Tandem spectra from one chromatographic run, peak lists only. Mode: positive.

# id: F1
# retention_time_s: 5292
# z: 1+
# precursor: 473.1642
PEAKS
1) pic 100.088 intensité 0.04
2) pic 108.055 intensité 0.06
3) pic 116.969 intensité 0.21
4) pic 195.038 intensité 1.00
5) pic 202.791 intensité 0.04
6) pic 237.086 intensité 0.35
7) pic 238.896 intensité 0.05
8) pic 250.872 intensité 0.04
9) pic 321.672 intensité 0.05
10) pic 396.922 intensité 0.04
11) pic 467.165 intensité 0.05
//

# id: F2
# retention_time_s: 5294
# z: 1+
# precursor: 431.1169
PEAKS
1) pic 98.985 intensité 1.00
2) pic 208.955 intensité 0.24
3) pic 210.952 intensité 0.13
4) pic 316.929 intensité 0.07
5) pic 361.029 intensité 0.05
6) pic 413.081 intensité 0.22
//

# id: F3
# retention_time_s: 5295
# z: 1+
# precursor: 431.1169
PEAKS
1) pic 208.884 intensité 0.11
2) pic 210.938 intensité 0.05
3) pic 237.046 intensité 0.45
4) pic 318.902 intensité 0.53
5) pic 319.936 intensité 0.04
6) pic 320.894 intensité 1.00
7) pic 321.919 intensité 0.05
8) pic 343.105 intensité 0.09
9) pic 371.213 intensité 0.10
10) pic 375.147 intensité 0.08
11) pic 413.036 intensité 0.54
12) pic 414.116 intensité 0.10
//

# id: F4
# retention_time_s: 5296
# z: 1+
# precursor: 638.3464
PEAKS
1) pic 581.289 intensité 0.19
2) pic 582.324 intensité 1.00
3) pic 620.594 intensité 0.05
4) pic 621.472 intensité 0.12
//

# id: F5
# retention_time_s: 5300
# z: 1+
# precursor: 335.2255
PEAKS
1) pic 148.991 intensité 0.24
2) pic 177.137 intensité 0.15
3) pic 195.119 intensité 0.45
4) pic 205.100 intensité 0.39
5) pic 223.278 intensité 0.35
6) pic 233.169 intensité 0.25
7) pic 275.193 intensité 0.20
8) pic 277.286 intensité 0.26
9) pic 279.112 intensité 0.18
10) pic 289.168 intensité 0.18
11) pic 291.182 intensité 0.28
12) pic 293.274 intensité 0.26
13) pic 317.206 intensité 1.00
14) pic 318.170 intensité 0.19
//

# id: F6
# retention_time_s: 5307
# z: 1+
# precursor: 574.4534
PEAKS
1) pic 128.113 intensité 0.68
2) pic 292.946 intensité 0.10
3) pic 346.233 intensité 0.15
4) pic 347.158 intensité 0.10
5) pic 434.166 intensité 0.46
6) pic 447.421 intensité 0.53
7) pic 498.895 intensité 0.10
8) pic 514.455 intensité 0.26
9) pic 516.355 intensité 0.26
10) pic 517.348 intensité 0.11
11) pic 525.226 intensité 0.10
12) pic 538.460 intensité 0.19
13) pic 556.390 intensité 0.71
14) pic 557.357 intensité 1.00
//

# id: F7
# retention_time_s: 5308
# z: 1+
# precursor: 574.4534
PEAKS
1) pic 128.089 intensité 0.67
2) pic 293.268 intensité 0.20
3) pic 309.131 intensité 0.17
4) pic 321.336 intensité 0.20
5) pic 433.265 intensité 0.21
6) pic 434.184 intensité 0.36
7) pic 447.409 intensité 0.37
8) pic 459.274 intensité 0.18
9) pic 507.183 intensité 0.17
10) pic 514.353 intensité 0.23
11) pic 530.854 intensité 0.25
12) pic 532.351 intensité 0.21
13) pic 556.595 intensité 1.00
14) pic 557.489 intensité 0.68
//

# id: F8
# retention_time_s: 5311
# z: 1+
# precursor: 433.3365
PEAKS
1) pic 127.081 intensité 0.70
2) pic 141.073 intensité 0.67
3) pic 148.948 intensité 0.26
4) pic 210.988 intensité 0.06
5) pic 275.081 intensité 0.96
6) pic 289.068 intensité 1.00
7) pic 293.174 intensité 0.31
8) pic 307.202 intensité 0.37
9) pic 321.005 intensité 0.40
10) pic 321.903 intensité 0.05
11) pic 322.978 intensité 0.29
12) pic 377.156 intensité 0.12
13) pic 415.328 intensité 0.18
14) pic 416.270 intensité 0.12
//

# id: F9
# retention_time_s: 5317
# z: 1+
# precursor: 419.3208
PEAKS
1) pic 113.149 intensité 0.13
2) pic 127.051 intensité 0.54
3) pic 149.094 intensité 0.15
4) pic 195.142 intensité 0.08
5) pic 261.116 intensité 0.19
6) pic 274.225 intensité 0.09
7) pic 275.159 intensité 1.00
8) pic 279.284 intensité 0.11
9) pic 289.157 intensité 0.13
10) pic 293.245 intensité 0.30
11) pic 345.181 intensité 0.07
12) pic 359.274 intensité 0.07
13) pic 401.365 intensité 0.38
14) pic 402.333 intensité 0.11
//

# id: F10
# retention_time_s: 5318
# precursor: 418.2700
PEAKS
1) pic 117.084 intensité 0.20
2) pic 164.966 intensité 0.20
3) pic 166.059 intensité 0.34
4) pic 231.154 intensité 0.19
5) pic 321.294 intensité 0.21
6) pic 357.150 intensité 0.25
7) pic 358.137 intensité 0.53
8) pic 360.186 intensité 0.30
9) pic 361.263 intensité 0.51
10) pic 362.134 intensité 0.95
11) pic 371.994 intensité 0.32
12) pic 382.244 intensité 0.18
13) pic 400.470 intensité 0.66
14) pic 401.290 intensité 1.00
//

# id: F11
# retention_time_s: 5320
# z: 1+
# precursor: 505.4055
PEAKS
1) pic 191.134 intensité 0.12
2) pic 253.166 intensité 0.12
3) pic 355.088 intensité 0.13
4) pic 417.258 intensité 0.09
5) pic 423.448 intensité 0.11
6) pic 446.343 intensité 0.09
7) pic 455.789 intensité 0.12
8) pic 461.483 intensité 0.16
9) pic 462.788 intensité 0.09
10) pic 487.445 intensité 1.00
11) pic 488.469 intensité 0.98
12) pic 489.293 intensité 0.07
13) pic 496.280 intensité 0.10
14) pic 505.412 intensité 0.60
//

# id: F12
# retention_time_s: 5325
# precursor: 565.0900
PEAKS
1) pic 271.163 intensité 0.06
2) pic 281.248 intensité 0.32
3) pic 282.140 intensité 0.08
4) pic 299.263 intensité 0.14
5) pic 309.325 intensité 0.47
6) pic 310.350 intensité 0.08
7) pic 327.249 intensité 0.11
8) pic 335.169 intensité 0.13
9) pic 371.019 intensité 0.91
10) pic 505.397 intensité 0.06
11) pic 509.194 intensité 1.00
12) pic 546.625 intensité 0.20
13) pic 547.545 intensité 0.50
14) pic 548.406 intensité 0.23
//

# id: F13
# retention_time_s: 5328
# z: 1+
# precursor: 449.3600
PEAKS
1) pic 99.137 intensité 0.26
2) pic 141.035 intensité 0.84
3) pic 142.177 intensité 0.67
4) pic 149.007 intensité 0.09
5) pic 289.165 intensité 0.31
6) pic 290.255 intensité 0.86
7) pic 291.134 intensité 1.00
8) pic 307.152 intensité 0.06
9) pic 308.208 intensité 0.38
10) pic 309.237 intensité 0.42
11) pic 389.298 intensité 0.08
12) pic 393.206 intensité 0.10
13) pic 431.464 intensité 0.23
14) pic 432.312 intensité 0.12
//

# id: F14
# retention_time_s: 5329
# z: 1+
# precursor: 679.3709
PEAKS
1) pic 295.292 intensité 0.09
2) pic 310.254 intensité 0.07
3) pic 479.331 intensité 0.07
4) pic 522.520 intensité 0.11
5) pic 595.390 intensité 0.08
6) pic 619.187 intensité 0.19
7) pic 620.703 intensité 0.12
8) pic 623.232 intensité 0.21
9) pic 642.859 intensité 0.16
10) pic 643.705 intensité 0.08
11) pic 650.501 intensité 0.08
12) pic 651.565 intensité 0.22
13) pic 661.402 intensité 0.80
14) pic 662.494 intensité 1.00
//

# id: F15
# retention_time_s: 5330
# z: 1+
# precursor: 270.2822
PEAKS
1) pic 158.156 intensité 0.75
2) pic 185.181 intensité 0.08
3) pic 196.203 intensité 0.10
4) pic 210.179 intensité 0.07
5) pic 211.234 intensité 0.05
6) pic 212.234 intensité 0.12
7) pic 225.114 intensité 0.07
8) pic 226.209 intensité 0.05
9) pic 228.200 intensité 0.12
10) pic 242.235 intensité 0.09
11) pic 252.237 intensité 1.00
12) pic 253.232 intensité 0.16
13) pic 253.911 intensité 0.10
//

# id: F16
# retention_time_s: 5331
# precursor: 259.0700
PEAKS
1) pic 71.022 intensité 0.15
2) pic 157.008 intensité 0.24
3) pic 177.103 intensité 0.12
4) pic 189.102 intensité 0.13
5) pic 199.168 intensité 0.13
6) pic 201.204 intensité 0.11
7) pic 206.137 intensité 0.10
8) pic 215.103 intensité 0.21
9) pic 217.049 intensité 0.63
10) pic 217.992 intensité 0.11
11) pic 226.094 intensité 0.09
12) pic 231.190 intensité 0.17
13) pic 240.231 intensité 0.10
14) pic 241.177 intensité 1.00
//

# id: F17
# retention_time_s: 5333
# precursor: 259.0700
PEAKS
1) pic 129.156 intensité 0.06
2) pic 133.114 intensité 0.06
3) pic 156.925 intensité 0.12
4) pic 159.136 intensité 0.07
5) pic 175.145 intensité 0.18
6) pic 178.182 intensité 0.07
7) pic 199.166 intensité 0.17
8) pic 203.260 intensité 0.07
9) pic 215.058 intensité 0.09
10) pic 217.150 intensité 0.28
11) pic 231.249 intensité 0.13
12) pic 241.151 intensité 1.00
13) pic 242.268 intensité 0.31
14) pic 245.262 intensité 0.06
//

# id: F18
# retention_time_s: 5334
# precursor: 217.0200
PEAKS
1) pic 103.086 intensité 0.23
2) pic 114.027 intensité 0.10
3) pic 115.113 intensité 0.11
4) pic 145.049 intensité 0.17
5) pic 155.093 intensité 0.50
6) pic 157.064 intensité 0.30
7) pic 159.165 intensité 0.24
8) pic 161.175 intensité 0.53
9) pic 167.163 intensité 0.23
10) pic 173.083 intensité 0.75
11) pic 175.176 intensité 0.51
12) pic 185.226 intensité 0.12
13) pic 199.155 intensité 1.00
14) pic 200.122 intensité 0.09
//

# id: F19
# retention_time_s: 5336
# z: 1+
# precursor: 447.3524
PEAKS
1) pic 85.099 intensité 0.20
2) pic 99.111 intensité 0.20
3) pic 141.095 intensité 0.68
4) pic 149.020 intensité 0.07
5) pic 289.121 intensité 1.00
6) pic 307.203 intensité 0.34
//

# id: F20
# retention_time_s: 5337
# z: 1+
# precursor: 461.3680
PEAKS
1) pic 85.073 intensité 0.30
2) pic 99.123 intensité 0.25
3) pic 113.140 intensité 0.06
4) pic 141.093 intensité 0.67
5) pic 148.982 intensité 0.12
6) pic 155.066 intensité 0.43
7) pic 288.257 intensité 0.07
8) pic 289.166 intensité 1.00
9) pic 303.206 intensité 0.76
10) pic 307.216 intensité 0.34
11) pic 321.238 intensité 0.29
12) pic 443.335 intensité 0.09
13) pic 444.330 intensité 0.05
//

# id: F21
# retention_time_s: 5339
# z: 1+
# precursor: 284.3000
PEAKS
1) pic 158.175 intensité 0.08
2) pic 170.147 intensité 0.05
3) pic 171.181 intensité 0.05
4) pic 192.047 intensité 0.05
5) pic 228.247 intensité 0.05
6) pic 249.270 intensité 0.51
7) pic 266.219 intensité 0.37
8) pic 267.265 intensité 1.00
//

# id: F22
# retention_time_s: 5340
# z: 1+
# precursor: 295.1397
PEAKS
1) pic 179.091 intensité 0.07
2) pic 182.978 intensité 0.05
3) pic 207.037 intensité 0.09
4) pic 209.161 intensité 0.07
5) pic 221.133 intensité 0.05
6) pic 234.967 intensité 0.22
7) pic 237.112 intensité 0.24
8) pic 238.020 intensité 0.09
9) pic 239.296 intensité 0.05
10) pic 249.184 intensité 0.13
11) pic 253.094 intensité 0.12
12) pic 263.295 intensité 0.06
13) pic 277.159 intensité 1.00
14) pic 278.283 intensité 0.13
//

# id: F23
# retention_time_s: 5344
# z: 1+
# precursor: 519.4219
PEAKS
1) pic 249.002 intensité 0.15
2) pic 255.214 intensité 0.19
3) pic 283.290 intensité 0.27
4) pic 404.403 intensité 0.14
5) pic 407.362 intensité 0.13
6) pic 445.429 intensité 0.14
7) pic 459.496 intensité 0.22
8) pic 461.098 intensité 0.13
9) pic 477.416 intensité 0.13
10) pic 482.973 intensité 0.12
11) pic 501.368 intensité 1.00
12) pic 502.276 intensité 0.54
13) pic 503.016 intensité 0.37
14) pic 510.918 intensité 0.12
//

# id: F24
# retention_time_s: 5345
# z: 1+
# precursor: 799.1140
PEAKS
1) pic 429.159 intensité 0.32
2) pic 511.049 intensité 0.49
3) pic 524.548 intensité 0.86
4) pic 525.583 intensité 0.88
5) pic 543.595 intensité 0.41
6) pic 544.624 intensité 0.37
7) pic 547.388 intensité 0.51
8) pic 553.768 intensité 0.51
9) pic 571.573 intensité 0.34
10) pic 710.784 intensité 0.42
11) pic 739.358 intensité 0.41
12) pic 763.771 intensité 0.35
13) pic 780.910 intensité 1.00
14) pic 781.783 intensité 0.70
//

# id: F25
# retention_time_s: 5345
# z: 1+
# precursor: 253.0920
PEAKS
1) pic 108.928 intensité 0.72
2) pic 109.102 intensité 0.06
3) pic 116.969 intensité 0.73
4) pic 123.118 intensité 0.05
5) pic 126.938 intensité 0.07
6) pic 132.964 intensité 0.54
7) pic 150.957 intensité 0.19
8) pic 150.976 intensité 0.06
9) pic 168.986 intensité 0.49
10) pic 193.005 intensité 0.19
11) pic 195.039 intensité 0.09
12) pic 211.033 intensité 0.33
13) pic 235.110 intensité 1.00
14) pic 236.241 intensité 0.05
//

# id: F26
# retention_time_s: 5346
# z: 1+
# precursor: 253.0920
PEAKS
1) pic 137.144 intensité 0.05
2) pic 151.002 intensité 0.17
3) pic 169.010 intensité 0.05
4) pic 176.990 intensité 0.07
5) pic 193.010 intensité 1.00
6) pic 195.139 intensité 0.29
7) pic 197.116 intensité 0.05
8) pic 209.909 intensité 0.05
9) pic 211.015 intensité 0.66
10) pic 217.195 intensité 0.13
11) pic 235.232 intensité 0.64
12) pic 236.254 intensité 0.05
//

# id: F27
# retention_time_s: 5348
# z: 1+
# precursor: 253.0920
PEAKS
1) pic 141.086 intensité 0.09
2) pic 150.989 intensité 0.14
3) pic 169.142 intensité 0.12
4) pic 175.055 intensité 0.04
5) pic 177.087 intensité 0.05
6) pic 192.977 intensité 1.00
7) pic 195.005 intensité 0.29
8) pic 197.129 intensité 0.10
9) pic 207.232 intensité 0.05
10) pic 211.006 intensité 0.79
11) pic 225.179 intensité 0.07
12) pic 235.243 intensité 0.88
13) pic 236.202 intensité 0.06
//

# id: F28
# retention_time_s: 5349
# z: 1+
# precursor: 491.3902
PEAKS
1) pic 195.027 intensité 0.12
2) pic 235.185 intensité 0.07
3) pic 375.376 intensité 0.07
4) pic 379.210 intensité 0.09
5) pic 391.456 intensité 0.07
6) pic 431.420 intensité 0.08
7) pic 433.391 intensité 0.17
8) pic 435.376 intensité 0.07
9) pic 437.501 intensité 0.08
10) pic 447.465 intensité 0.10
11) pic 450.193 intensité 0.09
12) pic 455.204 intensité 0.18
13) pic 473.349 intensité 1.00
14) pic 474.328 intensité 0.22
//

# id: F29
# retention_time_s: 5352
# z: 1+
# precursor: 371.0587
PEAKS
1) pic 195.005 intensité 0.19
2) pic 259.215 intensité 0.08
3) pic 294.978 intensité 0.09
4) pic 310.960 intensité 0.08
5) pic 328.992 intensité 1.00
6) pic 353.095 intensité 0.16
7) pic 355.087 intensité 0.33
//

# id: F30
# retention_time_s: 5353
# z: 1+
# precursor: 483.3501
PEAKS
1) pic 221.110 intensité 0.09
2) pic 227.135 intensité 0.17
3) pic 287.217 intensité 0.13
4) pic 329.205 intensité 0.38
5) pic 343.204 intensité 0.36
6) pic 349.330 intensité 0.11
7) pic 353.322 intensité 0.13
8) pic 409.486 intensité 0.10
9) pic 423.357 intensité 0.20
10) pic 437.427 intensité 0.12
11) pic 441.351 intensité 0.17
12) pic 442.053 intensité 0.09
13) pic 465.402 intensité 1.00
14) pic 466.361 intensité 0.38
//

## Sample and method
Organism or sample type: Mus musculus
Mass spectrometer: LTQ Orbitrap Velos
Preparation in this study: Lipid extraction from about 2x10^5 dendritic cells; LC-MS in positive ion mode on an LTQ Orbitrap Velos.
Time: 24 h
Method: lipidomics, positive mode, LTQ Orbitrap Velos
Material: dendritic cells
Treatment: mock inoculum
Data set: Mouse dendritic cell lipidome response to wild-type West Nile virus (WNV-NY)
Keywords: omics, proteomics, West Nile virus
Accession: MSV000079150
